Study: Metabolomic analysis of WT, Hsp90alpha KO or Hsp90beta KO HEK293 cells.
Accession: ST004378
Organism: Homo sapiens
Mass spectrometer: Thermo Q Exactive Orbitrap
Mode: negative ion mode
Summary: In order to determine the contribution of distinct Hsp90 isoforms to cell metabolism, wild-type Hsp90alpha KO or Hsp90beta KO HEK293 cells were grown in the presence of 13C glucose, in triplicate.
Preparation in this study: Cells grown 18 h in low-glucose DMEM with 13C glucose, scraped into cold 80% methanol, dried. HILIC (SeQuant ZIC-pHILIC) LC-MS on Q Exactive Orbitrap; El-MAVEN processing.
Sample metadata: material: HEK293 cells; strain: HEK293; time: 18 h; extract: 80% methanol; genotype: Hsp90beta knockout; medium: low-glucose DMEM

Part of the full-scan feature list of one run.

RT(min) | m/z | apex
11.47 | 128.018 | 5.0e4
11.47 | 173.118 | 5.0e4
11.47 | 130.015 | 4.6e4
11.47 | 183.970 | 4.5e4
11.49 | 272.054 | 2.8e5
11.49 | 385.058 | 1.2e5
11.49 | 150.002 | 7.6e4
11.49 | 300.086 | 6.0e4
11.49 | 116.043 | 5.3e4
11.49 | 384.054 | 5.3e4
11.49 | 180.030 | 4.9e4
11.49 | 113.061 | 4.9e4
11.49 | 155.035 | 3.9e4
11.51 | 132.024 | 4.6e5
11.51 | 173.082 | 1.0e5
11.51 | 682.136 | 7.5e4
11.51 | 220.028 | 6.7e4
11.51 | 165.040 | 6.4e4
11.51 | 410.027 | 5.5e4
11.53 | 221.077 | 2.2e5
11.53 | 99.009 | 1.6e5
11.53 | 241.012 | 1.6e5
11.53 | 450.173 | 1.5e5
11.53 | 283.105 | 1.3e5
11.53 | 132.040 | 1.1e5
11.53 | 462.149 | 1.1e5
11.53 | 327.097 | 8.8e4
11.53 | 161.036 | 8.0e4
11.53 | 171.981 | 7.8e4
11.53 | 100.040 | 6.7e4
11.53 | 132.045 | 6.2e4
11.53 | 554.118 | 5.6e4
11.53 | 166.051 | 5.2e4
11.53 | 276.102 | 5.1e4
11.53 | 107.053 | 4.9e4
11.55 | 315.096 | 5.2e5
11.55 | 257.078 | 2.4e5
11.55 | 157.087 | 2.4e5
11.55 | 766.121 | 2.2e5
11.55 | 78.959 | 1.2e5
